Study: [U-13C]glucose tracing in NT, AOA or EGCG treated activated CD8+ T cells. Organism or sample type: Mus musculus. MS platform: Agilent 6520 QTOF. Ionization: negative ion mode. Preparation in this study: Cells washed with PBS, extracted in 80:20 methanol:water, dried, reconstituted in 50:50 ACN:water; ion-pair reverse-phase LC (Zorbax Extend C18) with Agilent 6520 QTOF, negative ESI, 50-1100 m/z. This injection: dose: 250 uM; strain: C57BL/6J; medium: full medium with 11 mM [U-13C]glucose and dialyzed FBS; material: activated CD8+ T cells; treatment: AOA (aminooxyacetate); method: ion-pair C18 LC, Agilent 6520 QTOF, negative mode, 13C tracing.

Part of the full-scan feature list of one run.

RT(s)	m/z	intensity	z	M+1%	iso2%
81	149.994	2.1e4	-	-	-
84	197.807	8.7e3	-	-	-
84	195.810	7.1e3	-	-	-
84	248.972	2.8e4	-	-	-
84	149.994	2.8e4	1	8	1
85	388.156	6.8e3	1	30	7
86	283.265	5.3e3	1	20	-
90	248.973	1.2e5	1	3	-
90	315.010	6.4e3	1	16	-
93	253.144	9.7e3	1	17	-
95	121.029	6.0e3	1	12	-
96	376.997	7.0e3	1	13	56
96	129.055	5.1e4	1	7	-
96	296.986	7.4e3	-	-	-
98	182.989	6.0e3	-	-	-
99	226.995	7.2e3	-	-	-
100	248.973	4.2e4	1	3	-
100	176.998	5.9e3	-	-	-
100	144.993	5.1e3	-	-	-
101	137.024	1.6e4	-	-	-
101	308.999	1.4e4	1	10	11
101	341.004	8.9e3	1	13	26
101	358.997	8.8e3	-	-	-
101	373.008	7.0e3	1	9	-
101	391.002	5.8e3	-	-	-
101	262.995	5.0e3	-	-	-
101	307.001	4.9e3	-	-	-
101	242.989	4.7e3	-	-	-
101	230.991	4.7e3	-	-	-
101	244.989	1.4e4	-	-	-
101	291.006	1.0e4	1	10	-
101	180.989	6.4e3	-	-	-
101	273.014	4.9e3	-	-	-
101	259.001	8.0e3	-	-	-
102	225.015	1.2e4	1	8	-
102	214.989	5.7e3	-	-	-
102	92.995	6.3e3	-	-	-
102	127.001	5.8e3	-	-	-
103	226.994	1.2e4	1	6	-
105	269.139	6.4e3	1	13	-
106	194.989	1.1e4	1	7	-
106	197.807	5.9e3	-	-	-
106	195.810	4.8e3	-	-	-
106	131.071	9.3e3	1	7	-
106	130.992	7.0e3	-	-	-
107	112.986	3.6e5	1	2	-
107	68.995	8.8e4	1	1	-
107	143.034	9.5e3	-	-	-
107	165.019	4.3e4	1	8	2
107	145.086	5.5e3	-	-	-
108	117.055	5.0e3	-	-	-
108	149.994	4.5e4	1	7	-
108	248.973	2.0e5	1	2	-
108	192.049	7.9e4	-	-	-
108	333.092	6.1e4	1	19	-
108	289.101	3.2e4	1	18	-
109	103.040	1.2e4	-	-	-
109	302.997	6.1e3	-	-	-
109	356.999	5.6e3	-	-	-
109	315.000	5.4e3	-	-	-
109	218.991	4.8e3	-	-	-
109	276.994	1.2e4	-	-	-
109	308.999	1.1e4	-	-	-
109	326.995	8.7e3	-	-	-
109	247.002	8.3e3	-	-	-
109	259.000	8.3e3	-	-	-
109	291.003	8.2e3	-	-	-
109	341.003	8.1e3	-	-	-
109	294.993	7.6e3	-	-	-
109	381.009	7.5e3	-	-	-
109	351.002	7.4e3	-	-	-
109	336.998	7.2e3	-	-	-
109	307.001	7.0e3	-	-	-
109	299.013	6.8e3	-	-	-
109	232.993	6.7e3	-	-	-
109	358.999	6.6e3	-	-	-
109	329.001	6.5e3	-	-	-
109	322.999	6.5e3	-	-	-
109	242.992	6.5e3	-	-	-
109	274.997	6.4e3	-	-	-
109	384.998	6.4e3	-	-	-
109	304.996	6.1e3	-	-	-
109	257.002	6.0e3	-	-	-
109	477.017	5.9e3	-	-	-
109	301.001	5.7e3	-	-	-
109	401.005	5.7e3	-	-	-
109	383.003	5.7e3	-	-	-
109	543.014	5.7e3	-	-	-
109	268.995	5.6e3	-	-	-
109	419.005	5.6e3	-	-	-
109	363.015	5.6e3	-	-	-
109	365.003	5.5e3	-	-	-
109	387.002	5.5e3	-	-	-
109	499.004	5.5e3	-	-	-
109	320.998	5.4e3	-	-	-
109	352.999	5.4e3	-	-	-
109	435.000	5.3e3	-	-	-
109	139.002	5.3e3	-	-	-
109	379.005	5.3e3	-	-	-
109	423.006	5.2e3	-	-	-
109	427.012	5.2e3	-	-	-
109	433.006	5.1e3	-	-	-
109	373.003	5.1e3	-	-	-
109	475.012	5.0e3	-	-	-
109	409.006	5.0e3	-	-	-
109	289.006	5.0e3	-	-	-
109	405.005	5.0e3	-	-	-
109	441.010	5.0e3	-	-	-
109	525.012	4.9e3	-	-	-
109	411.008	4.9e3	-	-	-
109	250.998	4.9e3	-	-	-
109	347.001	4.8e3	-	-	-
109	371.004	4.8e3	-	-	-
109	425.009	4.8e3	-	-	-
109	437.006	4.7e3	-	-	-
109	313.005	4.7e3	-	-	-
109	375.004	4.6e3	-	-	-
109	293.180	9.8e4	1	14	-
109	307.195	4.1e4	-	-	-
109	279.163	4.1e4	1	16	-
109	395.259	3.1e4	1	23	-
109	337.205	2.9e4	1	16	-
109	409.275	2.1e4	-	-	-
109	226.995	1.9e4	-	-	-
109	351.221	1.6e4	1	21	-
109	423.287	1.2e4	1	29	-
109	321.210	1.1e4	-	-	-
109	317.005	1.0e4	-	-	-
109	463.018	1.0e4	1	15	59
109	285.000	1.0e4	-	-	-
109	334.999	9.3e3	-	-	-
109	267.008	9.1e3	-	-	-
109	399.008	9.1e3	-	-	-
109	481.010	8.7e3	1	15	53
109	431.012	8.6e3	-	-	-
109	367.003	8.5e3	1	14	80
109	513.015	8.0e3	-	-	-
109	349.009	8.0e3	-	-	-
109	495.020	8.0e3	-	-	-
109	417.003	7.8e3	-	-	-
109	449.007	7.7e3	1	16	67
109	531.007	7.3e3	-	-	-
109	545.019	7.0e3	1	19	57
109	563.014	6.7e3	1	19	53
109	230.996	6.6e3	-	-	-
109	467.003	6.5e3	-	-	-
109	577.023	6.4e3	-	-	-
109	595.019	6.3e3	1	17	55
109	252.995	6.3e3	-	-	-
109	445.017	6.2e3	-	-	-
109	185.007	6.0e3	-	-	-
109	493.013	6.0e3	1	14	-
109	224.999	6.0e3	-	-	-
109	613.014	5.8e3	1	21	56
109	168.991	5.8e3	-	-	-
109	235.002	5.6e3	-	-	-
109	555.021	5.5e3	-	-	-
109	609.024	5.5e3	-	-	-
109	645.017	5.4e3	-	-	-
109	429.006	5.4e3	-	-	-
109	511.011	5.4e3	-	-	-
109	627.023	5.4e3	1	24	65
109	182.995	5.4e3	-	-	-
109	581.008	5.3e3	-	-	-
109	395.012	5.3e3	-	-	-
109	190.051	5.2e3	-	-	-
109	509.019	5.2e3	-	-	-
109	479.008	5.2e3	-	-	-
109	272.999	5.1e3	-	-	-
109	559.023	5.1e3	-	-	-
109	549.011	5.1e3	-	-	-
109	461.010	5.1e3	-	-	-
109	459.017	5.1e3	-	-	-
109	397.004	5.0e3	-	-	-
109	491.014	5.0e3	-	-	-
109	591.022	5.0e3	-	-	-
109	459.293	4.9e3	-	-	-
109	593.015	4.9e3	-	-	-
109	541.021	4.8e3	-	-	-
109	523.019	4.8e3	-	-	-
109	573.021	4.8e3	-	-	-
109	557.017	4.7e3	-	-	-
109	623.021	4.6e3	-	-	-
109	497.010	4.6e3	-	-	-
109	265.149	2.7e5	1	13	5
109	339.201	1.5e5	1	21	6
109	117.018	3.2e4	1	8	-
109	309.175	3.1e4	1	17	-
109	381.241	2.7e4	1	24	-
109	187.008	2.5e4	-	-	-
109	353.206	2.1e4	-	-	-
109	130.992	1.8e4	-	-	-
109	465.322	1.3e4	1	28	-
109	367.223	1.2e4	-	-	-
109	425.265	8.5e3	1	27	-
109	473.284	7.7e3	1	28	-
109	135.971	7.6e3	-	-	-
109	131.031	7.5e3	-	-	-
109	479.350	7.5e3	-	-	-
109	209.005	6.2e3	-	-	-
109	451.320	6.2e3	-	-	-
109	437.299	5.9e3	1	27	-
109	439.275	5.6e3	-	-	-
109	493.362	5.0e3	-	-	-
110	325.185	2.0e5	1	19	6
110	311.170	1.7e5	1	18	6
110	297.153	4.4e4	1	18	6
110	118.993	1.5e4	-	-	-
110	162.985	1.4e4	-	-	-
110	176.998	1.3e4	-	-	-
110	270.025	9.4e3	-	-	-
110	134.963	4.8e3	-	-	-
110	283.111	3.0e4	1	16	-
110	129.019	1.7e4	-	-	-
110	103.003	5.4e3	-	-	-
112	112.986	1.3e6	1	2	-
112	68.996	3.0e5	-	-	-
112	226.979	3.8e4	1	4	-
114	100.961	1.2e5	-	-	-
114	115.003	1.7e4	-	-	-
114	267.091	5.6e3	1	14	-
114	269.131	4.9e3	1	17	-
114	139.006	8.0e3	-	-	-
114	301.121	6.7e3	1	18	-
115	188.039	7.3e3	-	-	-
121	218.103	2.8e4	-	-	-
122	115.003	1.2e4	-	-	-
123	75.009	5.6e3	-	-	-
126	281.099	1.1e4	1	14	-
127	61.988	8.6e3	-	-	-
132	100.960	1.6e4	-	-	-
135	115.002	9.9e3	1	7	-
140	117.019	9.1e3	1	8	-
140	145.008	5.1e3	-	-	-
145	145.006	5.3e3	-	-	-
154	145.003	4.9e3	-	-	-
161	353.047	7.9e3	-	-	-
169	145.003	6.1e3	-	-	-
178	248.973	3.6e4	-	-	-
183	296.986	6.4e3	1	11	-
184	149.994	1.3e4	-	-	-
202	244.993	4.8e3	-	-	-
203	176.999	5.3e3	-	-	-
203	100.933	5.0e3	-	-	-
204	194.990	8.5e3	-	-	-
205	130.993	6.3e3	-	-	-
207	144.997	1.1e4	-	-	-
207	133.050	2.0e4	1	8	-
214	218.103	2.0e4	-	-	-
216	119.034	9.0e3	-	-	-
217	307.112	7.1e3	-	-	-
221	226.986	1.1e4	1	7	-
221	339.201	5.9e3	1	25	9
221	113.078	4.1e4	-	-	-
222	325.185	1.3e4	-	-	-
223	311.169	1.2e4	1	21	9
223	297.153	4.7e3	1	22	-
224	175.025	4.8e3	-	-	-
225	128.035	4.0e5	1	6	1
225	257.078	2.2e4	1	13	-
226	247.063	1.6e4	1	14	16
229	103.003	4.8e3	-	-	-
231	100.960	5.7e4	-	-	-
231	129.022	4.9e3	-	-	-
232	147.029	3.8e4	-	-	-
232	61.988	1.4e4	-	-	-
234	115.003	6.5e3	-	-	-
235	233.047	8.7e3	-	-	-
235	447.135	1.4e4	-	-	-
241	371.060	1.2e4	1	21	-
248	133.014	7.5e4	-	-	-
248	135.020	2.3e4	-	-	-
248	136.024	1.2e4	-	-	-
248	353.049	2.3e4	1	20	-
248	175.016	1.8e4	-	-	-
248	173.009	1.1e4	-	-	-
248	177.021	7.4e3	-	-	-
248	176.019	4.7e3	-	-	-
248	130.023	5.7e3	-	-	-
249	134.011	1.1e4	-	-	-
251	68.996	7.8e4	-	-	-
252	174.040	9.6e3	-	-	-
253	112.986	3.2e5	1	2	-
253	447.136	1.4e5	1	20	5
260	273.127	1.5e4	2	32	-
267	270.946	8.2e3	-	-	-
267	272.945	7.9e3	1	9	-
267	375.604	4.6e3	-	-	-
269	226.994	7.2e3	-	-	-
270	128.011	4.8e3	-	-	-
274	568.361	2.0e4	1	37	9
274	177.039	5.8e3	-	-	-
275	498.289	8.7e3	1	31	30
275	566.346	1.8e4	1	31	-
277	540.330	4.5e4	1	28	7
277	543.340	7.2e3	1	28	16
280	480.307	5.8e3	1	40	-
280	568.361	2.0e4	1	33	8
280	588.330	4.6e3	1	37	-
281	566.346	1.9e4	1	31	-
281	175.024	1.2e4	1	10	-
283	540.331	5.0e4	1	28	6
283	543.340	7.8e3	1	28	12
284	149.045	1.8e4	-	-	-
286	966.000	6.4e3	1	24	7
300	265.048	2.1e4	1	12	-
301	135.029	5.7e3	-	-	-
301	139.043	8.3e3	-	-	-
302	1033.988	7.2e3	-	-	-
305	524.244	1.2e4	1	32	25
306	271.056	6.3e3	1	14	-
306	289.069	1.3e4	1	14	9
307	157.036	1.4e4	-	-	-
310	130.087	9.9e3	1	10	-
311	124.991	2.0e4	1	4	6
312	196.071	1.3e4	-	-	-
312	146.081	5.4e3	1	11	-
314	191.019	6.1e4	1	17	-
314	193.026	5.2e4	-	-	-
314	195.032	2.0e4	-	-	-
314	194.029	1.3e4	-	-	-
314	196.036	9.4e3	-	-	-
316	955.973	1.3e4	-	-	-
320	622.298	8.3e3	1	34	22
320	619.288	6.6e3	1	34	20
322	179.056	1.7e4	-	-	-
324	622.302	5.1e3	-	-	-
325	162.839	9.9e3	-	-	-
325	160.842	9.6e3	-	-	-
327	197.808	2.5e4	1	2	49
327	195.811	1.9e4	-	-	-
327	274.072	9.5e3	-	-	-
331	184.832	1.3e4	-	-	-
331	702.364	5.9e3	-	-	-
331	108.902	1.8e5	-	-	-
331	258.765	2.8e4	-	-	-
331	112.896	2.6e4	-	-	-
331	336.693	1.3e4	-	-	-
331	1004.089	1.2e4	1	14	84
331	706.359	1.1e4	-	-	-
331	628.430	7.4e3	-	-	-
331	784.288	6.1e3	-	-	-
331	478.567	5.5e3	-	-	-
331	110.899	1.3e5	-	-	-
331	256.768	1.8e4	-	-	-
331	630.428	1.2e4	-	-	-
331	632.425	1.2e4	-	-	-
331	182.835	1.1e4	-	-	-
331	1002.092	1.0e4	1	16	-
331	704.362	9.4e3	-	-	-
331	708.356	8.4e3	-	-	-
331	634.423	7.5e3	-	-	-
331	1008.085	7.2e3	1	12	54
331	404.634	6.6e3	-	-	-
331	486.557	6.0e3	-	-	-
331	854.225	5.8e3	1	13	88
331	262.760	5.6e3	-	-	-
331	186.829	5.6e3	-	-	-
332	332.698	3.7e4	-	-	-
332	334.696	2.8e4	-	-	-
332	482.562	1.8e4	-	-	-
332	330.701	1.8e4	-	-	-
332	260.762	1.7e4	-	-	-
332	480.564	1.5e4	-	-	-
332	556.495	1.5e4	-	-	-
332	406.632	1.4e4	-	-	-
332	408.629	1.4e4	-	-	-
332	558.492	1.3e4	-	-	-
332	780.292	1.2e4	1	22	82
332	484.559	1.2e4	-	-	-
332	554.498	1.1e4	-	-	-
332	778.295	8.9e3	-	-	-
332	410.626	8.2e3	-	-	-
332	560.489	7.1e3	-	-	-
332	1000.094	6.0e3	1	16	-
336	118.931	7.1e3	-	-	-
344	199.804	9.9e3	-	-	-
345	195.811	1.5e4	1	3	-
346	197.807	1.9e4	-	-	-
347	162.839	1.1e4	-	-	-
348	160.842	1.0e4	-	-	-
348	215.032	4.6e3	-	-	-
348	112.986	1.2e5	1	2	-
349	68.996	2.9e4	1	2	-
349	955.974	1.2e4	-	-	-
349	957.972	4.7e3	-	-	-
353	736.469	1.0e4	-	-	-
353	800.425	5.3e3	-	-	-
353	676.512	1.4e4	1	32	-
354	1032.258	5.2e3	-	-	-
354	384.720	1.8e4	-	-	-
354	734.471	8.0e3	-	-	-
354	647.533	5.2e3	-	-	-
354	324.764	1.5e4	-	-	-
354	850.390	6.6e3	1	36	-
354	1026.264	6.3e3	1	30	-
354	500.638	1.9e4	1	3	-
354	506.629	8.6e3	-	-	-
354	619.552	5.7e3	-	-	-
354	152.884	3.3e4	-	-	-
